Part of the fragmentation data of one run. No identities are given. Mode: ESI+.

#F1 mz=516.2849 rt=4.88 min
strong (>30%): 188.1006 201.1153 302.8561 305.0420 313.2122 332.9923 336.9479 357.1103 386.2138 408.6597 462.9380 505.3026 513.7998 516.2793
medium (5-30%): 317.1304 365.0137 433.8097 473.9691

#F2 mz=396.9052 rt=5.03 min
strong (>30%): 247.9251 249.9256 257.9217 396.9018
medium (5-30%): 77.0785 115.9585 142.9656 189.9471 228.9022 246.9211 248.9299 259.9151 270.9259 300.9507 307.9756 309.9485 312.0859 337.0135

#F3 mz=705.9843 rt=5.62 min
strong (>30%): 644.0119 645.0090
medium (5-30%): 163.0730 280.2026 341.9605 393.3137 412.8831 420.9288 439.9372 458.3977 463.8979 466.8861 472.8825 523.0276 543.9415 544.9167 596.0021 683.9762

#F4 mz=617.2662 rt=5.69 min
strong (>30%): 223.1280 269.9391 331.9536 374.9510 393.9752 400.8722 413.9754 415.9708 434.9712 435.9845 455.9884 476.0002 493.9967 536.5079 538.5288 540.0054 558.0168 599.2363

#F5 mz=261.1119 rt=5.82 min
strong (>30%): 261.1104
medium (5-30%): 127.9774 131.0030 133.1024 136.0228 148.9716 162.9814 174.9835 175.0335 184.9300 185.9843 204.1039 220.0972 220.9484 221.9968 239.0239 240.9904 258.9510

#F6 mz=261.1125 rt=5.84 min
strong (>30%): 261.1085
medium (5-30%): 140.9595 158.0571 168.1024 171.0308 175.0334 177.0111 180.9435 196.9152 211.1262 213.9056 219.0178 219.0443 219.1121 220.9314 236.9448 240.9841 245.1231

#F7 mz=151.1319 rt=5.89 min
strong (>30%): 135.1040 151.1311
medium (5-30%): 106.0655 132.0020 134.0967 136.1059
weak (<5%): 93.0713 107.0746 107.0890 116.0399 118.0639 120.0813 121.0844 122.0170 122.0970 134.9409 138.0916 145.0553

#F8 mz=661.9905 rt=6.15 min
strong (>30%): 659.9838
medium (5-30%): 166.0882 195.0604 264.9646 299.9677 309.1580 391.4803 406.4661 475.9295 500.2640 546.9344 549.9406 569.3892 591.6225 622.5218 639.9871 643.5364 661.9813

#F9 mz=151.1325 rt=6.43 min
strong (>30%): 135.1048
medium (5-30%): 132.0039 134.0965 149.1174 151.1298
weak (<5%): 93.0713 107.0849 109.0129 110.9749 118.0639 119.0716 120.0825 122.0939 126.0798 136.1112 138.0916

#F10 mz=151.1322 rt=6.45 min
strong (>30%): 134.0965 135.1042 151.1302
medium (5-30%): 119.0723 120.0799 132.0016 136.1080
weak (<5%): 94.0666 104.0590 108.9049 110.0096 110.0606 118.0618 121.0823 122.0588 132.0712 134.9410 137.1112

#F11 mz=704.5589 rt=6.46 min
strong (>30%): 644.0093
medium (5-30%): 133.0858 196.0867 210.1212 281.8439 298.1780 312.9446 351.9056 353.0228 444.0331 519.3925 563.5331 564.5473 567.8990 602.0107 611.4094 645.0126 647.3234

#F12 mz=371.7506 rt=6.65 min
strong (>30%): 101.0677 167.0154 167.9942 228.9235 262.0379 270.9524 283.9561 288.9513 290.9405 294.9565 298.0000 313.9418 328.9952 329.1360 339.0043 339.9136 349.0048 357.2571

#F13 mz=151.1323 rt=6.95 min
strong (>30%): 134.0961 135.1043
medium (5-30%): 106.0659 120.0806 136.1078 151.1314
weak (<5%): 91.0511 103.0500 118.0618 118.9652 119.0753 121.0845 129.0220 130.0117 132.0773 139.0827 148.1158 149.1199

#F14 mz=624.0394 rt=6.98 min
strong (>30%): 622.0292
medium (5-30%): 540.0036 558.0173
weak (<5%): 269.9350 331.9526 351.9579 393.9689 413.9734 415.9719 455.9858 475.9933 477.9864

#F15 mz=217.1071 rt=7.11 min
strong (>30%): 217.1061
medium (5-30%): 104.0079 118.9218 128.0630 130.9995 133.9303 139.0029 150.0131 163.1085 165.0075 174.0790 174.9861 176.9953 184.0110 193.9827 199.0659 201.9940 215.1474

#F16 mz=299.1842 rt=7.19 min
strong (>30%): 299.1827
medium (5-30%): 121.1020 125.0896 169.9939 185.0985 194.0742 201.9968 204.9463 209.1271 211.0569 227.9849 250.8678 257.2465 258.2501 265.2513 277.0830 277.1161 278.9778

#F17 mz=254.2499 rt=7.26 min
strong (>30%): 254.2477
medium (5-30%): 100.0786 140.0020 162.9713 177.0112 180.9784 184.0677 193.1355 204.9578 218.0765 232.9276 235.1745 239.1465 244.1147

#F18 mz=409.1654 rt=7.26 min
strong (>30%): 409.1628
medium (5-30%): 139.0077 162.0504 184.0758 220.9691 222.0888 236.9633 249.0241 265.9893 311.0043 323.2305 340.2255 349.3157 358.8538 360.2538 366.0335 367.0165 405.2513

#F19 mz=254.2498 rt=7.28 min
strong (>30%): 254.2473
medium (5-30%): 100.0759 140.1409 140.9195 148.0065 165.9907 173.0094 183.8626 189.9900 195.1404 208.0264 209.0984 212.9114 222.1185 236.9542 237.1257 248.0640 252.1619

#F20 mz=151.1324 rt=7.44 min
strong (>30%): 134.0957 135.1049
medium (5-30%): 120.0805 136.1088 151.1311
weak (<5%): 91.0530 95.0730 105.0556 106.0607 121.0870 122.0943 132.0025 133.0919 134.9456 141.0021

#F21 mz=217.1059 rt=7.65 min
strong (>30%): 217.1039
medium (5-30%): 100.9897 128.9859 135.9462 137.1299 143.0681 153.0238 156.9558 160.1131 172.0918 174.9019 174.9888 177.0051 200.9291 201.1097

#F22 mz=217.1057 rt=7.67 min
strong (>30%): 217.1053
medium (5-30%): 113.9635 133.9649 146.9899 153.9880 174.1316 174.9914 176.9901 187.1233 192.9088 195.9586 212.8824

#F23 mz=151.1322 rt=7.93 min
strong (>30%): 134.0959 135.1042
medium (5-30%): 120.0818 136.1079 151.1317
weak (<5%): 93.0023 107.0722 119.0692 121.0298 137.1115 147.0976 148.1228

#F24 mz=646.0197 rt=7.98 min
strong (>30%): 644.0082
medium (5-30%): 437.1902 646.0204
weak (<5%): 170.9867 305.0769 310.2397 323.9860 390.8585 409.8919 413.2713 438.8566 439.2069 474.8882 498.9741 519.1840 567.2211 622.0322 643.9253

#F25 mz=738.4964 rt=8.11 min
strong (>30%): 437.1931 438.1952 644.0132
medium (5-30%): 135.1214 162.9434 324.2798 353.1089 437.0242 439.2033 440.1918 533.9712 569.0760 581.0068 622.0416 626.9641 642.9410 643.3751 645.0084

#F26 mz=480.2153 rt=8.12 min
strong (>30%): 287.1397 299.1384 480.2098
medium (5-30%): 148.0816 149.0155 152.0712 194.0810 269.1292 270.1766 288.1421 291.8680 300.1442 304.8823 310.9833 339.9980 352.0812 373.1383 401.8731

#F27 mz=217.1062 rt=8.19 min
strong (>30%): 217.1040
medium (5-30%): 129.0740 147.1193 155.1286 157.0056 157.0954 157.1353 161.0083 174.9836 177.1251 178.0056 178.0480 194.9208 197.0997 200.9969 211.0194 215.1504
weak (<5%): 128.9859

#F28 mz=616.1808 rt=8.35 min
strong (>30%): 557.1631 558.1619 616.1786
medium (5-30%): 175.0283 232.1325 271.9787 327.0596 387.1963 449.8900 474.1209 498.1493 517.0142 543.1468 555.1656 556.1702 559.1588 599.2616 614.1771

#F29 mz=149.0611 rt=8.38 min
strong (>30%): 134.0968 135.1046
medium (5-30%): 105.0320 106.0633 107.0685 120.0788 136.1068 149.0579
weak (<5%): 102.0465 103.0562 106.0032 106.0372 108.0779 109.0857 115.0539 122.0951 124.0142 133.0887

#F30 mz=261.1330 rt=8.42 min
strong (>30%): 261.1309
medium (5-30%): 140.1433 140.9219 157.0705 158.9568 159.1199 160.9931 161.1371 162.9409 175.0473 188.9654 193.0029 203.1481 204.1466 208.9459 236.0880 239.0358 259.2811

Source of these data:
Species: Streptococcus parasanguinis
MS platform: maXis
Material: biofilm extract
Project: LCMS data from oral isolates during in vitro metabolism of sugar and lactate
